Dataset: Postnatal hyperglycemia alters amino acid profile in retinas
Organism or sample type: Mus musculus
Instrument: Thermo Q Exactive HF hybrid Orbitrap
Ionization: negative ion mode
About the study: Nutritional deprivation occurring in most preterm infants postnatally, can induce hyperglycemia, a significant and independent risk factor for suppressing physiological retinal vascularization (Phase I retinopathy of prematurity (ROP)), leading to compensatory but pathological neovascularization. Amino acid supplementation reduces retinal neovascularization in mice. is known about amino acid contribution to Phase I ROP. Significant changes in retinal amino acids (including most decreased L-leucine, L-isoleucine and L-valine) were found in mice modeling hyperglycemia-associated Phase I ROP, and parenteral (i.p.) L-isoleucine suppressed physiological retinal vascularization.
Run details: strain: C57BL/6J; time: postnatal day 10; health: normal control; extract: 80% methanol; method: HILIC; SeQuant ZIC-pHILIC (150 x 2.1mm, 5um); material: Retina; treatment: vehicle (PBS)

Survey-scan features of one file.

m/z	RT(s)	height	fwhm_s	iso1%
91.0289	754	2.2e4	9	-
218.0300	754	2.2e4	51	-
240.0178	754	2.2e4	22	-
136.0505	754	2.2e4	8	-
131.0351	754	2.1e4	7	-
133.0508	754	2.0e4	7	-
148.0504	754	1.9e4	7	-
121.0507	754	1.5e4	7	-
167.9962	755	1.3e5	14	-
233.0773	755	9.4e4	15	9
201.9854	755	5.4e4	9	-
354.0205	755	2.7e4	9	-
130.9974	755	2.4e4	26	-
488.0591	755	2.0e4	9	-
85.0283	757	1.4e5	31	5
275.1247	757	4.1e4	12	16
83.0127	757	4.1e4	25	-
372.0311	757	1.8e4	9	-
91.0388	757	1.7e4	27	-
355.0517	757	1.7e4	20	-
228.0272	757	1.6e4	19	-
139.9804	758	1.3e5	5	-
324.9944	758	2.4e4	9	-
466.0137	758	2.3e4	8	-
444.0318	760	7.1e4	8	-
340.9972	760	4.4e4	9	-
350.0492	760	3.5e4	13	-
332.0386	760	2.5e4	12	-
180.0034	760	2.2e4	16	-
585.0513	760	2.1e4	7	-
421.1228	760	1.7e4	11	-
563.0691	761	1.9e4	8	-
195.9684	761	1.6e4	13	-
391.0326	762	1.0e5	9	15
217.9884	762	7.5e4	15	-
422.0500	762	5.4e4	11	-
390.0360	762	3.7e4	7	-
173.0671	762	2.0e4	12	-
161.0081	762	1.9e4	16	-
170.0560	762	1.6e4	18	-
280.1035	764	1.1e5	16	12
223.9935	764	6.4e4	17	-
96.9851	764	5.1e4	5	-
370.0307	764	5.0e4	12	-
190.9707	764	4.3e4	15	-
407.0273	764	2.0e4	8	-
661.0472	764	1.8e4	7	-
194.8678	764	1.7e4	103	-
91.0050	764	1.7e4	49	-
208.9745	764	1.7e4	17	-
802.0670	764	1.6e4	7	-
409.0429	765	1.4e5	8	13
96.9510	765	1.2e5	5	-
379.0076	765	9.5e4	11	-
421.0386	765	7.0e4	9	-
297.9551	765	5.0e4	13	-
408.0467	765	3.7e4	9	-
759.0242	765	3.4e4	5	-
520.0270	765	3.0e4	8	-
425.0378	765	3.0e4	8	-
498.9668	765	2.3e4	8	-
427.0534	766	1.0e5	9	16
463.0637	766	7.1e4	12	16
80.9639	766	6.9e4	13	-
141.0077	766	6.7e4	13	-
439.0492	766	4.6e4	9	-
316.0339	766	4.1e4	34	24
618.0044	766	3.7e4	8	-
715.9815	766	3.1e4	8	-
426.0574	766	3.0e4	8	-
378.0805	766	3.0e4	9	-
245.0063	766	2.1e4	12	-
384.9847	766	2.1e4	8	-
857.0007	766	1.7e4	5	-
210.0070	766	1.6e4	9	-
276.0832	766	1.6e4	12	-
259.9703	768	1.1e5	13	-
298.0234	768	8.2e4	13	-
139.9796	768	7.0e4	11	-
476.9845	768	4.9e4	8	-
813.9588	768	3.0e4	8	-
337.0110	768	2.7e4	8	-
377.9215	768	2.2e4	11	-
330.9526	768	1.9e4	8	-
366.9736	768	1.9e4	9	-
323.0415	768	1.6e4	13	-
185.1108	768	1.6e4	31	-
96.9593	769	1.5e5	5	-
261.0283	769	1.1e5	13	9
219.9775	769	8.9e4	12	-
357.9474	769	6.5e4	16	-
574.9625	769	4.3e4	9	-
672.9393	769	3.9e4	11	-
455.9244	769	3.2e4	23	-
280.0354	769	1.6e4	16	-
421.0055	769	1.6e4	15	-
433.9422	770	8.1e4	15	-
386.9736	770	5.5e4	12	-
424.9657	770	3.3e4	11	-
152.9260	770	3.0e4	39	-
694.9203	770	1.8e4	11	-
868.8943	770	1.7e4	9	-
792.8979	770	1.5e4	12	-
194.9944	771	8.3e4	22	-
531.9197	771	8.2e4	14	-
78.9703	771	7.3e4	8	-
158.9243	771	5.8e4	15	-
404.9838	771	4.0e4	10	-
97.9726	771	4.0e4	18	-
219.0615	771	2.3e4	23	-
180.9510	773	5.1e4	35	-
178.9392	773	3.9e4	12	-
517.9986	773	3.3e4	12	-
770.9162	773	3.2e4	9	-
140.9162	773	1.8e4	8	-
221.9835	773	1.7e4	37	-
160.5175	773	1.6e4	9	-
457.8882	773	1.5e4	19	-
106.0398	774	7.4e4	7	-
163.0237	774	5.6e4	24	-
629.8969	774	4.5e4	12	-
198.9170	774	3.5e4	35	-
555.8653	774	2.2e4	16	-
651.8788	774	2.0e4	18	-
404.0533	774	1.9e4	19	-
100.0391	774	1.7e4	32	-
196.8659	774	1.7e4	82	-
185.9013	774	1.7e4	15	-
356.9992	776	1.4e5	26	10
133.0410	776	1.2e5	10	-
294.9273	776	7.1e4	14	-
78.9454	776	6.2e4	12	-
727.8741	776	2.5e4	14	-
193.0344	776	2.1e4	40	-
180.0325	776	1.8e4	27	-
513.8225	776	1.7e4	11	-
222.8643	777	2.9e4	16	-
553.9016	777	2.2e4	22	-
749.8559	777	2.1e4	10	-
98.9546	777	2.0e4	47	-
167.0008	777	1.7e4	10	-
825.8492	777	1.5e4	8	-
488.8774	778	1.2e5	14	-
118.9504	778	1.1e5	35	-
610.8000	778	9.2e4	15	-
136.9610	778	6.3e4	38	-
432.8563	778	5.6e4	28	-
586.8545	778	4.6e4	10	-
261.0377	778	3.9e4	14	-
608.8364	778	3.1e4	15	-
454.9763	778	2.8e4	15	-
293.0129	778	2.1e4	11	-
706.8139	778	2.1e4	15	-
176.9771	778	2.0e4	11	-
328.9679	778	1.9e4	20	-
205.8316	778	1.5e4	70	-
262.0023	780	3.1e4	18	-
98.9655	780	2.8e4	8	-
351.0374	780	2.7e4	18	-
183.9992	780	2.4e4	15	-
530.1725	780	1.7e4	11	-
510.8592	781	6.6e4	20	-
364.9441	781	2.8e4	13	-
184.9917	781	2.4e4	15	-
533.0959	781	2.2e4	12	-
281.2483	781	1.9e4	250	-
279.3450	781	1.6e4	22	-
628.5225	781	1.6e4	16	-
461.7699	782	1.5e4	28	-
238.9764	784	1.0e5	12	-
217.0552	784	6.7e4	12	22
274.0250	784	5.7e4	9	-
72.9919	784	4.8e4	14	-
267.0355	784	3.8e4	11	-
532.8415	784	3.2e4	25	-
237.9801	784	2.5e4	11	-
98.9653	784	2.5e4	9	-
630.8183	784	2.2e4	18	-
461.7644	784	1.6e4	14	-
164.9853	784	1.5e4	16	-
203.8336	784	1.5e4	27	-
252.9727	785	3.4e4	11	-
534.8050	785	3.2e4	18	-
221.9462	785	2.5e4	15	-
632.7818	785	2.3e4	11	-
154.9951	785	2.2e4	12	-
350.9499	785	1.6e4	12	-
266.9579	786	3.7e4	12	-
454.8383	786	3.6e4	22	-
303.0120	786	2.9e4	13	-
199.0004	786	2.0e4	28	-
442.0522	786	1.7e4	12	-
91.0385	786	1.5e4	5	-
106.0399	788	5.6e4	8	-
222.8616	788	2.7e4	11	-
349.0218	788	2.4e4	15	-
338.9884	788	1.8e4	13	-
308.9917	788	1.8e4	14	-
80.9640	789	6.4e4	56	-
272.9471	789	3.7e4	18	-
255.0748	789	3.5e4	16	-
194.9363	790	1.2e5	32	-
308.9682	790	3.5e4	20	-
543.0301	790	3.1e4	11	-
96.9606	790	2.5e4	12	-
98.9656	790	2.3e4	9	-
377.0124	790	2.0e4	26	-
220.8992	790	1.6e4	12	-
336.8873	792	3.6e4	30	-
276.8948	792	2.0e4	15	-
236.9873	792	1.7e4	9	-
316.9539	792	1.6e4	16	-
196.8940	793	1.2e5	19	-
603.9661	793	3.3e4	18	-
356.8614	793	2.7e4	20	-
484.9869	793	2.6e4	12	-
252.4901	793	2.1e4	18	-
387.1174	794	5.3e4	15	14
394.8461	794	2.4e4	33	-
434.8639	796	3.2e4	29	-
198.0035	796	2.1e4	15	-
625.9482	796	1.7e4	17	-
352.8900	797	6.3e4	42	-
417.0204	797	4.9e4	15	-
238.9098	797	2.3e4	17	-
263.4749	797	1.9e4	29	-
222.8626	797	1.5e4	10	-
535.0374	798	1.2e5	15	17
236.9021	798	5.5e4	45	-
170.9959	798	3.3e4	40	-
527.9579	798	2.6e4	21	-
497.0553	798	2.5e4	13	-
507.9929	798	2.0e4	18	-
314.8798	802	4.6e4	29	-
203.0665	802	3.6e4	15	-
274.1406	802	2.9e4	11	-
257.9839	802	2.3e4	14	-
199.0062	802	1.7e4	32	-
280.0129	802	1.6e4	25	-
94.9631	802	1.5e4	11	-
174.9365	802	1.5e4	29	-
500.9720	803	1.2e5	13	13
663.0252	803	5.7e4	14	21
396.9916	803	3.0e4	15	-
565.2880	803	3.0e4	17	-
135.0011	803	2.8e4	4	-
503.1618	803	2.4e4	25	-
304.9912	804	1.4e5	15	9
426.9138	804	3.2e4	15	-
364.0647	804	2.7e4	11	-
255.9124	804	2.6e4	34	-
782.9848	804	2.0e4	11	-
310.9881	804	1.6e4	19	-
266.0879	806	9.0e4	15	11
414.0190	806	6.5e4	15	-
587.0299	806	5.9e4	14	17
282.5216	806	5.8e4	14	24
564.8032	806	3.1e4	7	-
480.9722	806	2.5e4	14	-
425.0382	806	2.4e4	11	-
125.0232	806	2.4e4	15	-
706.9892	806	2.1e4	11	-
312.9771	806	2.1e4	14	-
321.0632	806	2.0e4	20	-
184.0007	806	1.9e4	14	-
141.0182	806	1.5e4	14	-
423.0222	807	1.3e5	10	16
346.9475	807	7.2e4	20	-
482.1022	807	5.4e4	17	18
685.0071	807	5.2e4	14	-
355.0103	807	4.4e4	14	-
272.9236	807	3.8e4	33	-
372.0515	807	2.3e4	10	-
285.0186	807	1.9e4	11	-
320.0749	807	1.9e4	11	-
418.9736	807	1.7e4	11	-
242.0334	807	1.5e4	14	-
415.0364	809	1.2e5	12	16
299.0146	809	1.2e5	17	-
394.0673	809	9.5e4	12	-
201.0372	809	9.3e4	14	-
263.0381	809	6.5e4	14	-
279.5662	809	5.5e4	14	20
390.9545	809	5.3e4	12	-
359.1194	809	4.3e4	12	-
328.9369	809	4.2e4	18	-
422.0259	809	3.1e4	11	-
364.9582	809	2.8e4	17	-
235.0131	809	2.0e4	11	-
367.1050	809	1.9e4	8	-
320.9966	809	1.5e4	15	-
161.0445	810	1.1e5	17	-
319.0368	810	4.6e4	13	-
93.0178	810	4.4e4	65	-
179.0979	810	4.2e4	18	-
369.9765	810	2.9e4	14	-
276.0067	810	2.3e4	12	-
480.0218	810	1.6e4	13	-
271.9997	811	1.2e5	14	10
135.0010	811	7.2e4	6	-
135.0578	811	5.7e4	11	-
179.0128	811	3.4e4	6	-
207.0691	811	2.5e4	14	-
252.9238	812	3.4e4	34	-
181.0133	812	1.6e4	15	-
106.0399	814	1.0e5	6	-
317.0987	814	4.5e4	11	-
180.5227	814	3.9e4	6	-
570.0731	814	3.0e4	14	-
415.0757	814	2.5e4	12	-
222.0629	814	1.6e4	15	-
481.0502	815	8.9e4	15	18
558.0050	815	4.2e4	19	-
293.9689	815	3.3e4	14	-
403.1467	815	2.4e4	12	-
536.0690	817	3.8e4	12	-
845.0687	817	2.5e4	12	-
91.0387	817	1.7e4	18	-
150.0410	817	1.7e4	14	-
363.0479	818	1.4e5	15	-
181.0224	818	8.1e4	14	18
393.0075	818	5.8e4	14	-
440.0278	818	5.6e4	15	14
282.0842	818	4.2e4	14	-
519.9946	818	3.5e4	15	-
823.0877	818	3.1e4	11	-
98.9656	818	2.6e4	53	-
181.0193	818	1.7e4	15	-
482.0096	819	8.9e4	19	-
747.0918	819	4.5e4	11	20
579.9867	819	3.9e4	20	-
289.1151	821	1.4e5	14	11
361.9289	821	4.9e4	12	-
282.9624	821	3.1e4	14	-
503.9917	822	2.1e4	17	-
500.0830	823	1.2e5	11	15
175.0351	823	6.7e4	11	-
262.9626	823	3.2e4	14	-
406.0147	823	2.0e4	16	-
105.0181	823	1.8e4	42	-
742.0695	825	5.9e4	14	27
254.9908	825	5.7e4	13	-
132.0291	825	3.8e4	19	-
309.5061	825	3.4e4	16	-
91.0387	825	1.6e4	7	-
666.1423	826	3.3e4	13	29
622.0811	826	2.0e4	11	-
356.9992	828	1.1e5	25	-
116.9273	828	8.3e4	8	-
403.0079	828	6.0e4	8	-
194.9050	828	5.1e4	8	-
94.9960	828	2.5e4	63	-
302.9908	828	2.4e4	9	-
479.0376	828	2.0e4	19	-
461.0270	830	1.2e5	16	12
443.0162	830	7.6e4	17	-
511.1053	830	7.1e4	16	23
318.0939	830	2.6e4	16	-
521.0191	830	2.2e4	15	-
302.0102	830	1.9e4	14	-
226.0351	830	1.8e4	16	-
196.9279	830	1.6e4	17	-
445.0240	830	1.6e4	15	-
108.0367	830	1.5e4	11	-
128.0341	831	1.1e5	18	-
130.0316	831	1.0e5	11	-
459.0658	831	9.3e4	11	15
495.1107	831	6.1e4	17	21
96.0079	831	4.9e4	14	-
513.1211	831	2.9e4	17	-
347.0471	831	1.9e4	15	-
395.0472	831	1.9e4	15	-
244.0459	831	1.5e4	13	-
325.0650	832	1.2e5	14	13
137.0395	832	6.0e4	14	-
423.0422	832	5.6e4	14	-
80.9640	832	5.5e4	14	-
545.1028	832	3.1e4	13	17
200.0556	832	2.8e4	11	-
91.0384	832	2.0e4	7	-
241.0114	834	9.7e4	14	9
373.0652	834	8.0e4	15	12
154.9740	834	4.3e4	17	-
297.0703	834	4.2e4	12	18
151.0385	834	2.4e4	8	-
378.9813	834	2.1e4	18	-
380.0152	835	3.8e4	21	-
212.0359	835	2.0e4	12	-
332.0209	836	4.7e4	15	-
447.0626	836	3.3e4	14	21
281.0041	836	2.8e4	18	-
545.0399	836	1.6e4	11	-
523.0576	838	4.4e4	16	17
261.0725	839	4.4e4	15	18
349.0539	839	2.2e4	21	-
185.9881	840	1.5e4	34	-
241.0590	843	1.5e5	33	7
665.2154	843	2.0e4	20	-
358.8691	843	1.6e4	21	-
276.8949	843	1.6e4	24	-
